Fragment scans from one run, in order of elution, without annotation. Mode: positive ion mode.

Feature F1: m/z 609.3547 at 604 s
M/Z | 89.060 | 133.086 | 188.101 | 195.106 | 223.065 | 266.163 | 283.261 | 525.281 | 526.283 | 607.303
abundance | 33 | 100 | 39 | 33 | 38 | 34 | 73 | 45 | 48 | 90

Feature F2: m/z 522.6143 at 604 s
M/Z | 123.042 | 195.062 | 207.046 | 219.097 | 270.312 | 391.209 | 407.243 | 422.838 | 437.228 | 507.237
abundance | 56 | 50 | 41 | 57 | 50 | 48 | 50 | 42 | 100 | 53

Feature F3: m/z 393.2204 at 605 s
M/Z | 85.101 | 98.035 | 137.009 | 141.996 | 181.053 | 224.937 | 265.014 | 319.216 | 379.320 | 391.204
abundance | 7 | 7 | 24 | 8 | 8 | 10 | 8 | 9 | 9 | 100

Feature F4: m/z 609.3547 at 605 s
M/Z | 133.085 | 197.081 | 277.101 | 283.257 | 323.140 | 355.068 | 525.280 | 607.261 | 607.325 | 607.397
abundance | 53 | 34 | 26 | 27 | 26 | 30 | 70 | 25 | 100 | 40

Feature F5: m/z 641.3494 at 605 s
M/Z | 121.014 | 123.042 | 137.009 | 153.001 | 311.291 | 312.296 | 391.305 | 560.299 | 638.327 | 639.321
abundance | 97 | 57 | 91 | 82 | 62 | 53 | 97 | 59 | 100 | 95

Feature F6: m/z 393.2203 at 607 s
M/Z | 102.007 | 137.008 | 138.987 | 148.074 | 149.028 | 206.918 | 226.944 | 335.183 | 391.156 | 391.202
abundance | 17 | 15 | 10 | 9 | 9 | 11 | 11 | 10 | 9 | 100

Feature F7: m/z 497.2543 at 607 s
M/Z | 109.101 | 209.079 | 263.144 | 437.234 | 479.247 | 480.250 | 494.265 | 494.562 | 494.768 | 495.238
abundance | 8 | 7 | 6 | 19 | 39 | 8 | 32 | 19 | 29 | 100

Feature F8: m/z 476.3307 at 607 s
M/Z | 133.087 | 139.076 | 235.957 | 251.045 | 307.145 | 363.171 | 387.252 | 473.340 | 474.320 | 476.326
abundance | 13 | 10 | 6 | 20 | 7 | 8 | 6 | 9 | 6 | 100

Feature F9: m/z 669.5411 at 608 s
M/Z | 166.089 | 177.112 | 391.305 | 613.342 | 625.566 | 626.346 | 643.584 | 644.580 | 645.581 | 667.380
abundance | 35 | 53 | 77 | 34 | 49 | 38 | 100 | 64 | 46 | 53

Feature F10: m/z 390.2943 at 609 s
M/Z | 89.060 | 214.111 | 223.112 | 224.935 | 275.116 | 341.267 | 363.163 | 366.766 | 367.264 | 388.193
abundance | 40 | 55 | 39 | 40 | 39 | 43 | 40 | 59 | 100 | 51

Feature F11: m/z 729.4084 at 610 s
M/Z | 102.070 | 166.091 | 177.110 | 210.113 | 569.318 | 640.336 | 681.532 | 682.526 | 685.441 | 727.525
abundance | 67 | 83 | 61 | 77 | 59 | 54 | 100 | 99 | 80 | 77

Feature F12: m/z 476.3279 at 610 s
M/Z | 137.008 | 144.070 | 251.047 | 307.113 | 363.173 | 417.200 | 431.336 | 473.257 | 474.295 | 476.323
abundance | 10 | 6 | 7 | 13 | 8 | 6 | 7 | 8 | 7 | 100

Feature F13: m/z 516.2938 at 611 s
M/Z | 133.086 | 144.074 | 181.082 | 321.127 | 459.269 | 494.366 | 494.869 | 503.303 | 513.281 | 513.506
abundance | 52 | 38 | 37 | 41 | 50 | 52 | 36 | 40 | 100 | 39

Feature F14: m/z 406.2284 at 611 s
M/Z | 155.066 | 206.125 | 341.271 | 349.181 | 350.775 | 351.279 | 351.778 | 359.780 | 360.281 | 391.189
abundance | 32 | 30 | 34 | 57 | 74 | 80 | 34 | 100 | 34 | 98

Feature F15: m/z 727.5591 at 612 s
M/Z | 89.059 | 124.079 | 166.090 | 177.109 | 188.104 | 569.308 | 681.530 | 682.535 | 685.437 | 686.446
abundance | 60 | 33 | 35 | 40 | 44 | 61 | 100 | 36 | 41 | 34

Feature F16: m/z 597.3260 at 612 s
M/Z | 133.085 | 164.984 | 179.001 | 194.992 | 196.975 | 197.011 | 198.990 | 435.274 | 595.298 | 595.371
abundance | 56 | 57 | 90 | 48 | 56 | 89 | 44 | 39 | 100 | 44

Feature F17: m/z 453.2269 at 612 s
M/Z | 181.085 | 237.109 | 309.131 | 349.178 | 393.205 | 435.222 | 436.220 | 450.236 | 451.213 | 453.225
abundance | 6 | 7 | 7 | 8 | 22 | 34 | 22 | 31 | 100 | 71

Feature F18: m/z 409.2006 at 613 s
M/Z | 137.008 | 256.976 | 264.986 | 349.179 | 351.186 | 365.140 | 391.193 | 392.194 | 407.187 | 409.197
abundance | 10 | 10 | 10 | 13 | 12 | 12 | 70 | 14 | 100 | 34

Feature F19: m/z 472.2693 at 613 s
M/Z | 114.964 | 133.085 | 177.109 | 205.085 | 265.161 | 363.165 | 428.242 | 469.242 | 470.249 | 470.310
abundance | 45 | 100 | 45 | 48 | 46 | 80 | 47 | 49 | 85 | 71

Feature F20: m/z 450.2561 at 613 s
M/Z | 114.092 | 279.158 | 393.204 | 394.216 | 435.217 | 447.222 | 447.287 | 448.223 | 448.292 | 448.370
abundance | 15 | 15 | 22 | 16 | 29 | 43 | 100 | 52 | 37 | 26

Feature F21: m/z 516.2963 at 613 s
M/Z | 133.084 | 177.114 | 401.314 | 494.871 | 495.880 | 513.236 | 513.271 | 513.610 | 514.274 | 514.772
abundance | 33 | 65 | 33 | 31 | 47 | 86 | 100 | 48 | 75 | 33

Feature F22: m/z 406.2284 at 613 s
M/Z | 237.105 | 342.269 | 349.174 | 350.770 | 351.272 | 359.787 | 360.284 | 361.275 | 369.287 | 391.196
abundance | 27 | 52 | 27 | 29 | 34 | 67 | 38 | 40 | 36 | 100

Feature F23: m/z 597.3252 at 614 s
M/Z | 124.084 | 179.000 | 180.976 | 194.997 | 213.006 | 263.093 | 267.093 | 594.311 | 595.263 | 595.305
abundance | 34 | 100 | 34 | 32 | 39 | 33 | 40 | 42 | 33 | 47

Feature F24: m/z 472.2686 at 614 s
M/Z | 124.088 | 133.087 | 261.072 | 350.272 | 363.169 | 437.211 | 448.885 | 469.208 | 469.746 | 469.939
abundance | 45 | 67 | 34 | 42 | 33 | 31 | 35 | 100 | 60 | 36

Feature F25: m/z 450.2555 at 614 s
M/Z | 207.114 | 249.111 | 392.200 | 393.209 | 394.215 | 435.218 | 447.227 | 447.293 | 447.730 | 448.294
abundance | 11 | 11 | 15 | 20 | 14 | 32 | 37 | 100 | 13 | 36

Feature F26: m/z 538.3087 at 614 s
M/Z | 237.108 | 282.282 | 299.302 | 300.063 | 355.073 | 481.257 | 535.237 | 535.281 | 535.601 | 536.609
abundance | 18 | 44 | 28 | 14 | 13 | 18 | 14 | 18 | 13 | 100

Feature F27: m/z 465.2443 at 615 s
M/Z | 115.962 | 124.089 | 225.040 | 269.012 | 281.059 | 293.135 | 299.060 | 462.224 | 462.268 | 463.223
abundance | 29 | 28 | 78 | 33 | 35 | 46 | 43 | 69 | 29 | 100

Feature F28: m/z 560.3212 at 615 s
M/Z | 89.059 | 133.087 | 166.088 | 175.092 | 177.111 | 503.349 | 557.294 | 557.488 | 558.269 | 558.490
abundance | 65 | 67 | 47 | 28 | 54 | 27 | 67 | 100 | 29 | 68

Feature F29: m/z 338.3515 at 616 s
M/Z | 69.070 | 81.070 | 83.085 | 93.069 | 95.086 | 97.102 | 107.085 | 109.101 | 121.101 | 135.117
abundance | 75 | 82 | 100 | 65 | 61 | 72 | 61 | 62 | 51 | 48

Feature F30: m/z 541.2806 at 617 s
M/Z | 123.040 | 207.035 | 256.261 | 283.282 | 284.294 | 523.271 | 524.269 | 538.295 | 538.792 | 539.266
abundance | 9 | 8 | 9 | 14 | 9 | 17 | 7 | 49 | 38 | 100

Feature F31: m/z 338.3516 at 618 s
M/Z | 69.070 | 81.070 | 83.086 | 95.085 | 97.065 | 97.101 | 100.076 | 107.086 | 109.101 | 135.116
abundance | 100 | 60 | 97 | 86 | 72 | 79 | 63 | 57 | 62 | 58

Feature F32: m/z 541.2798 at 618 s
M/Z | 123.041 | 195.098 | 209.076 | 311.291 | 481.266 | 523.271 | 538.299 | 538.617 | 538.789 | 539.265
abundance | 15 | 9 | 13 | 10 | 11 | 29 | 36 | 11 | 30 | 100

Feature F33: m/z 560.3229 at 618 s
M/Z | 133.083 | 177.116 | 188.103 | 218.091 | 557.286 | 557.487 | 557.644 | 558.246 | 558.293 | 558.484
abundance | 66 | 39 | 38 | 32 | 63 | 100 | 49 | 52 | 52 | 43

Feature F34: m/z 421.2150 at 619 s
M/Z | 166.085 | 205.081 | 207.056 | 215.131 | 242.147 | 350.279 | 375.195 | 376.286 | 419.199 | 419.261
abundance | 72 | 49 | 50 | 98 | 65 | 67 | 96 | 55 | 100 | 54

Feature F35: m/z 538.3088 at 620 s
M/Z | 223.059 | 256.272 | 295.154 | 299.302 | 355.066 | 481.253 | 535.238 | 535.280 | 536.251 | 536.604
abundance | 12 | 12 | 13 | 43 | 18 | 20 | 14 | 12 | 13 | 100

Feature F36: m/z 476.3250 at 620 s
M/Z | 117.960 | 133.086 | 175.098 | 179.002 | 251.043 | 277.137 | 307.106 | 349.186 | 473.342 | 476.326
abundance | 10 | 19 | 11 | 11 | 14 | 13 | 13 | 12 | 11 | 100

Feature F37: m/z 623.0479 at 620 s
M/Z | 351.960 | 393.969 | 413.977 | 415.966 | 455.987 | 475.986 | 477.988 | 540.000 | 541.002 | 558.012
abundance | 7 | 16 | 6 | 12 | 17 | 16 | 40 | 100 | 9 | 37

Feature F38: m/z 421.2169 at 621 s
M/Z | 122.011 | 182.145 | 206.126 | 215.135 | 224.132 | 350.274 | 359.271 | 394.293 | 419.189 | 419.278
abundance | 46 | 52 | 75 | 50 | 48 | 53 | 68 | 49 | 100 | 66

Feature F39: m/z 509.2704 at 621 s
M/Z | 73.029 | 133.086 | 137.057 | 179.107 | 347.178 | 447.217 | 506.264 | 506.335 | 507.257 | 507.328
abundance | 34 | 34 | 44 | 35 | 35 | 37 | 74 | 58 | 100 | 75

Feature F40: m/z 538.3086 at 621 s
M/Z | 223.064 | 281.296 | 282.278 | 284.302 | 299.304 | 355.067 | 365.155 | 535.299 | 536.250 | 536.609
abundance | 8 | 18 | 23 | 7 | 8 | 21 | 13 | 13 | 11 | 100

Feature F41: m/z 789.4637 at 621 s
M/Z | 89.059 | 124.085 | 133.085 | 210.114 | 211.092 | 551.328 | 698.505 | 701.391 | 745.545 | 787.384
abundance | 68 | 94 | 100 | 61 | 43 | 52 | 50 | 73 | 52 | 57

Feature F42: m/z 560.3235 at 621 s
M/Z | 133.087 | 166.092 | 177.113 | 232.129 | 547.330 | 557.221 | 557.301 | 557.493 | 557.964 | 558.495
abundance | 51 | 23 | 25 | 23 | 29 | 27 | 20 | 100 | 31 | 42

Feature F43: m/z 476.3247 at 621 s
M/Z | 89.058 | 121.013 | 123.042 | 135.046 | 137.007 | 251.046 | 307.110 | 333.171 | 447.221 | 476.325
abundance | 12 | 9 | 9 | 9 | 15 | 17 | 17 | 10 | 11 | 100

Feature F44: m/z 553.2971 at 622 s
M/Z | 89.060 | 115.963 | 121.014 | 227.031 | 550.280 | 550.592 | 550.620 | 551.249 | 551.360 | 551.623
abundance | 13 | 8 | 12 | 9 | 12 | 81 | 100 | 24 | 9 | 48

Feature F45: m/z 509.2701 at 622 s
M/Z | 95.048 | 182.059 | 195.094 | 239.088 | 253.111 | 275.072 | 506.251 | 506.342 | 507.253 | 507.307
abundance | 31 | 25 | 29 | 29 | 27 | 25 | 100 | 68 | 97 | 75

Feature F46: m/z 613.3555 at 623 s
M/Z | 121.063 | 283.262 | 355.067 | 445.236 | 525.284 | 609.329 | 610.338 | 610.574 | 611.324 | 611.813
abundance | 12 | 30 | 12 | 11 | 22 | 13 | 100 | 13 | 82 | 19

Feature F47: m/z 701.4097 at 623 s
M/Z | 133.086 | 166.092 | 223.062 | 355.068 | 662.555 | 663.060 | 663.564 | 671.374 | 672.387 | 699.361
abundance | 27 | 28 | 23 | 23 | 40 | 35 | 47 | 57 | 28 | 100

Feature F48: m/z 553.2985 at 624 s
M/Z | 124.084 | 235.131 | 299.062 | 407.195 | 550.280 | 550.593 | 550.629 | 551.266 | 551.354 | 551.626
abundance | 10 | 8 | 11 | 9 | 31 | 100 | 79 | 22 | 14 | 62

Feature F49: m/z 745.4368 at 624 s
M/Z | 102.070 | 144.079 | 177.112 | 239.004 | 265.142 | 570.310 | 657.354 | 697.503 | 715.515 | 743.390
abundance | 42 | 39 | 50 | 46 | 32 | 33 | 34 | 34 | 48 | 100

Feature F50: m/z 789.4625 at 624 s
M/Z | 124.086 | 144.078 | 166.090 | 177.113 | 551.318 | 664.457 | 698.499 | 699.507 | 701.369 | 787.419
abundance | 100 | 58 | 49 | 45 | 35 | 54 | 46 | 43 | 46 | 69

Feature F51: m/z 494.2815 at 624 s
M/Z | 89.061 | 114.962 | 177.112 | 363.161 | 453.780 | 479.258 | 491.229 | 491.263 | 491.312 | 492.249
abundance | 38 | 46 | 42 | 35 | 36 | 50 | 100 | 83 | 67 | 70

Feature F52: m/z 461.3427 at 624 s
M/Z | 193.015 | 194.016 | 207.032 | 209.009 | 211.028 | 225.043 | 227.020 | 228.025 | 285.009 | 393.208
abundance | 88 | 28 | 66 | 34 | 58 | 100 | 34 | 19 | 15 | 15

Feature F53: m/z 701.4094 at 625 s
M/Z | 613.332 | 662.557 | 663.059 | 663.558 | 664.574 | 671.384 | 672.375 | 673.066 | 685.397 | 699.366
abundance | 24 | 38 | 33 | 24 | 27 | 83 | 40 | 21 | 27 | 100

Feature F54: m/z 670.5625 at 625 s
M/Z | 133.091 | 221.135 | 232.129 | 338.340 | 393.291 | 507.415 | 643.585 | 655.075 | 667.353 | 668.366
abundance | 34 | 23 | 29 | 100 | 23 | 46 | 31 | 21 | 56 | 64

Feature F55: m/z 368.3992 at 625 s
M/Z | 71.086 | 85.100 | 102.095 | 111.080 | 116.108 | 123.040 | 177.125 | 237.110 | 254.245 | 348.164
abundance | 57 | 67 | 100 | 57 | 53 | 61 | 53 | 53 | 53 | 61

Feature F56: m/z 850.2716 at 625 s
M/Z | 223.064 | 281.050 | 299.060 | 355.068 | 356.069 | 359.027 | 371.098 | 372.100 | 429.085 | 445.116
abundance | 19 | 15 | 21 | 100 | 26 | 15 | 65 | 20 | 32 | 22

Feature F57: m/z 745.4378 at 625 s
M/Z | 144.075 | 221.118 | 228.918 | 239.159 | 581.312 | 613.334 | 657.358 | 697.502 | 743.359 | 743.405
abundance | 44 | 40 | 71 | 42 | 56 | 42 | 44 | 67 | 72 | 100

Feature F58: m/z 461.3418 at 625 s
M/Z | 193.018 | 207.034 | 209.012 | 211.025 | 225.042 | 227.024 | 251.120 | 299.060 | 394.303 | 416.331
abundance | 48 | 44 | 75 | 52 | 100 | 43 | 37 | 46 | 40 | 78

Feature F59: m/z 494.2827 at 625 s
M/Z | 121.061 | 155.107 | 251.185 | 335.141 | 363.168 | 437.249 | 479.243 | 491.237 | 492.181 | 492.268
abundance | 35 | 45 | 35 | 37 | 51 | 74 | 43 | 100 | 37 | 94

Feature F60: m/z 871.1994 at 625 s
M/Z | 121.100 | 133.085 | 166.090 | 251.103 | 355.062 | 479.209 | 701.379 | 702.383 | 827.459 | 869.444
abundance | 43 | 100 | 92 | 37 | 39 | 37 | 81 | 52 | 57 | 61

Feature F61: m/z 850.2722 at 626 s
M/Z | 223.063 | 299.062 | 355.068 | 356.069 | 357.066 | 359.027 | 371.100 | 372.100 | 429.086 | 445.118
abundance | 19 | 21 | 100 | 31 | 19 | 17 | 57 | 18 | 28 | 20

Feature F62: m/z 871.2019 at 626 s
M/Z | 166.087 | 431.196 | 664.906 | 701.390 | 827.442 | 828.471 | 829.458 | 869.556
abundance | 69 | 44 | 44 | 99 | 54 | 100 | 70 | 51

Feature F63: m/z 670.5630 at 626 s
M/Z | 123.042 | 133.084 | 177.109 | 210.116 | 233.154 | 338.347 | 391.305 | 643.581 | 667.341 | 668.328
abundance | 71 | 72 | 93 | 78 | 95 | 84 | 70 | 69 | 100 | 79

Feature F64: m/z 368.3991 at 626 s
M/Z | 88.077 | 100.079 | 102.090 | 109.061 | 123.066 | 125.093 | 177.126 | 181.084 | 200.200 | 237.111
abundance | 100 | 49 | 81 | 57 | 49 | 78 | 51 | 73 | 49 | 80

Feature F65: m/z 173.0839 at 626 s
M/Z | 74.931 | 89.906 | 90.903 | 91.902 | 92.902 | 108.915
abundance | 12 | 19 | 100 | 7 | 22 | 5

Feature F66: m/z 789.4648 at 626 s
M/Z | 117.960 | 124.085 | 133.085 | 210.115 | 607.387 | 698.502 | 701.395 | 745.517 | 787.127 | 787.432
abundance | 25 | 100 | 28 | 26 | 43 | 46 | 30 | 41 | 29 | 98

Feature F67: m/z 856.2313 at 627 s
M/Z | 223.063 | 355.070 | 356.066 | 357.066 | 358.064 | 371.101 | 372.103 | 373.094 | 431.085 | 447.119
abundance | 33 | 100 | 52 | 69 | 36 | 66 | 49 | 68 | 38 | 26

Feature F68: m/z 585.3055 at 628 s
M/Z | 175.026 | 283.268 | 323.148 | 416.218 | 525.284 | 567.294 | 582.321 | 582.818 | 583.207 | 583.292
abundance | 6 | 5 | 8 | 6 | 12 | 8 | 48 | 33 | 5 | 100

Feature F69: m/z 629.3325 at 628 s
M/Z | 223.066 | 299.059 | 355.070 | 356.068 | 371.097 | 587.456 | 625.308 | 626.341 | 626.843 | 627.314
abundance | 17 | 15 | 30 | 18 | 15 | 19 | 14 | 73 | 58 | 100

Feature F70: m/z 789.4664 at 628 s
M/Z | 117.090 | 124.085 | 133.084 | 177.112 | 232.128 | 607.382 | 663.444 | 698.491 | 701.392 | 787.413
abundance | 22 | 100 | 87 | 31 | 19 | 34 | 21 | 18 | 29 | 41

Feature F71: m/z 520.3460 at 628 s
M/Z | 89.058 | 123.080 | 133.084 | 277.140 | 299.060 | 326.099 | 437.228 | 517.232 | 517.289 | 517.379
abundance | 76 | 35 | 100 | 38 | 35 | 25 | 27 | 27 | 56 | 61

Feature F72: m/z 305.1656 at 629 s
M/Z | 95.088 | 118.996 | 122.019 | 130.979 | 137.007 | 156.891 | 169.085 | 213.165 | 303.108 | 303.142
abundance | 52 | 39 | 33 | 24 | 27 | 50 | 23 | 24 | 35 | 100

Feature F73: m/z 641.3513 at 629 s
M/Z | 121.013 | 123.042 | 137.008 | 237.081 | 251.107 | 311.294 | 391.305 | 625.572 | 639.295 | 639.397
abundance | 49 | 50 | 73 | 33 | 40 | 70 | 100 | 62 | 66 | 33

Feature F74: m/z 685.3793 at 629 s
M/Z | 506.407 | 515.414 | 662.558 | 663.055 | 663.559 | 664.062 | 670.535 | 671.567 | 682.364 | 683.436
abundance | 15 | 24 | 100 | 96 | 52 | 20 | 17 | 20 | 28 | 16

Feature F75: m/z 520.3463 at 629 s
M/Z | 87.045 | 89.062 | 133.087 | 163.146 | 367.207 | 459.335 | 503.268 | 517.283 | 517.388 | 518.802
abundance | 56 | 100 | 67 | 42 | 35 | 38 | 38 | 41 | 73 | 35

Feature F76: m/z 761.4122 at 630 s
M/Z | 124.086 | 133.086 | 144.079 | 146.095 | 197.077 | 232.128 | 673.335 | 701.384 | 758.414 | 759.397
abundance | 27 | 52 | 31 | 21 | 24 | 26 | 24 | 25 | 74 | 100

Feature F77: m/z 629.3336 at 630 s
M/Z | 223.066 | 224.063 | 285.007 | 355.066 | 356.067 | 357.062 | 626.336 | 626.846 | 627.313 | 627.439
abundance | 12 | 20 | 22 | 32 | 27 | 13 | 69 | 32 | 100 | 11

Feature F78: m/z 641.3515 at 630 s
M/Z | 121.012 | 249.079 | 283.262 | 311.296 | 595.292 | 601.483 | 602.492 | 638.333 | 638.610 | 639.322
abundance | 100 | 32 | 89 | 99 | 32 | 56 | 35 | 71 | 32 | 84

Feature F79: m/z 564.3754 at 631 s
M/Z | 89.059 | 133.085 | 282.277 | 309.320 | 310.312 | 561.236 | 561.321 | 561.389 | 562.590 | 564.376
abundance | 63 | 47 | 85 | 33 | 100 | 34 | 38 | 35 | 32 | 48

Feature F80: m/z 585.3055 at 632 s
M/Z | 174.057 | 267.115 | 277.089 | 526.278 | 558.004 | 567.305 | 568.310 | 582.318 | 582.821 | 583.287
abundance | 8 | 9 | 10 | 9 | 9 | 9 | 8 | 70 | 36 | 100

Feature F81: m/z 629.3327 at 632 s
M/Z | 73.047 | 223.061 | 277.137 | 341.019 | 355.069 | 356.068 | 371.096 | 626.334 | 626.843 | 627.318
abundance | 18 | 19 | 11 | 12 | 45 | 12 | 14 | 94 | 32 | 100

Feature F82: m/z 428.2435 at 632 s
M/Z | 123.078 | 142.126 | 177.118 | 310.302 | 418.266 | 425.197 | 425.229 | 426.179 | 426.212
abundance | 46 | 56 | 70 | 47 | 43 | 71 | 80 | 71 | 100

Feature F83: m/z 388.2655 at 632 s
M/Z | 176.947 | 190.929 | 208.942 | 212.896 | 218.935 | 226.945 | 242.942 | 242.995 | 246.988 | 257.010
abundance | 72 | 80 | 71 | 59 | 58 | 95 | 70 | 100 | 60 | 78

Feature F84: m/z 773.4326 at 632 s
M/Z | 89.059 | 124.084 | 177.110 | 210.116 | 299.063 | 355.068 | 371.098 | 613.354 | 769.669 | 770.674
abundance | 76 | 71 | 100 | 54 | 90 | 53 | 56 | 51 | 77 | 88

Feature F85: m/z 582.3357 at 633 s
M/Z | 89.059 | 117.959 | 177.111 | 188.104 | 227.056 | 237.109 | 579.301 | 579.367 | 580.304 | 580.540
abundance | 45 | 43 | 51 | 57 | 51 | 44 | 100 | 53 | 46 | 45

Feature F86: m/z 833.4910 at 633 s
M/Z | 133.088 | 182.059 | 188.101 | 408.191 | 657.357 | 664.055 | 745.397 | 829.410 | 830.380 | 831.443
abundance | 100 | 44 | 33 | 30 | 45 | 46 | 44 | 36 | 41 | 87

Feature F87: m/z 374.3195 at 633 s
M/Z | 203.112 | 225.152 | 234.160 | 235.152 | 255.154 | 333.777 | 351.290 | 351.786 | 360.292 | 372.165
abundance | 35 | 35 | 38 | 34 | 30 | 28 | 100 | 53 | 39 | 29

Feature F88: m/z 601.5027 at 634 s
M/Z | 124.087 | 164.986 | 179.001 | 180.980 | 194.996 | 197.009 | 211.000 | 229.001 | 598.307 | 599.302
abundance | 45 | 58 | 100 | 33 | 76 | 47 | 26 | 31 | 54 | 39

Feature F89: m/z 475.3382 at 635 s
M/Z | 89.061 | 133.086 | 245.062 | 307.110 | 347.158 | 363.170 | 472.249 | 472.746 | 473.302 | 473.338
abundance | 37 | 85 | 46 | 38 | 38 | 44 | 100 | 68 | 36 | 61

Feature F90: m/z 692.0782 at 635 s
M/Z | 670.042 | 670.542 | 671.041 | 671.544 | 672.045 | 672.535 | 680.546 | 681.043 | 681.549 | 689.355
abundance | 21 | 100 | 85 | 78 | 27 | 23 | 15 | 12 | 10 | 10

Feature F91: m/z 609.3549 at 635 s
M/Z | 89.059 | 133.083 | 283.263 | 349.157 | 355.070 | 525.293 | 586.953 | 605.828 | 607.305 | 607.377
abundance | 48 | 100 | 54 | 30 | 41 | 76 | 47 | 31 | 89 | 31

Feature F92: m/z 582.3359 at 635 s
M/Z | 131.068 | 133.085 | 137.057 | 166.091 | 338.337 | 516.291 | 579.279 | 579.341 | 579.448 | 580.312
abundance | 38 | 78 | 43 | 85 | 57 | 38 | 100 | 92 | 43 | 58

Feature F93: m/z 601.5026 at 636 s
M/Z | 124.087 | 164.985 | 179.002 | 180.979 | 194.996 | 197.011 | 213.003 | 228.999 | 598.310 | 599.279
abundance | 36 | 52 | 100 | 31 | 58 | 69 | 29 | 31 | 66 | 35

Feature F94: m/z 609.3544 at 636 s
M/Z | 131.070 | 133.086 | 177.109 | 283.261 | 311.148 | 323.153 | 383.009 | 525.284 | 534.244 | 607.311
abundance | 30 | 80 | 85 | 100 | 43 | 30 | 41 | 80 | 30 | 77

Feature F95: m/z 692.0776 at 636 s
M/Z | 670.045 | 670.541 | 671.043 | 671.542 | 672.050 | 672.541 | 680.545 | 681.046 | 681.547 | 682.045
abundance | 29 | 100 | 78 | 66 | 25 | 14 | 17 | 15 | 13 | 9

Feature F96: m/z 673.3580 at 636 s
M/Z | 338.339 | 339.233 | 654.565 | 655.075 | 670.054 | 670.364 | 670.538 | 670.871 | 671.336 | 671.534
abundance | 26 | 14 | 31 | 15 | 17 | 39 | 42 | 25 | 100 | 38

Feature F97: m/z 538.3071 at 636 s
M/Z | 144.084 | 235.128 | 281.297 | 282.277 | 299.305 | 355.072 | 357.069 | 535.271 | 535.585 | 536.611
abundance | 17 | 13 | 17 | 13 | 20 | 22 | 13 | 17 | 12 | 100

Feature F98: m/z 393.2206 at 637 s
M/Z | 71.087 | 116.972 | 137.007 | 153.004 | 165.037 | 190.926 | 208.936 | 226.946 | 242.942 | 391.206
abundance | 10 | 13 | 16 | 9 | 12 | 14 | 11 | 9 | 11 | 100

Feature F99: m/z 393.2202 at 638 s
M/Z | 137.007 | 153.001 | 171.016 | 190.923 | 223.093 | 224.950 | 226.948 | 246.952 | 391.156 | 391.202
abundance | 12 | 14 | 12 | 8 | 8 | 9 | 11 | 8 | 11 | 100

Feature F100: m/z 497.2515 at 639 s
M/Z | 237.109 | 261.124 | 437.232 | 479.242 | 494.262 | 494.568 | 494.767 | 495.238
abundance | 5 | 4 | 9 | 27 | 22 | 5 | 27 | 100

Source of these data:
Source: Homo sapiens
Instrument: maXis
Sample: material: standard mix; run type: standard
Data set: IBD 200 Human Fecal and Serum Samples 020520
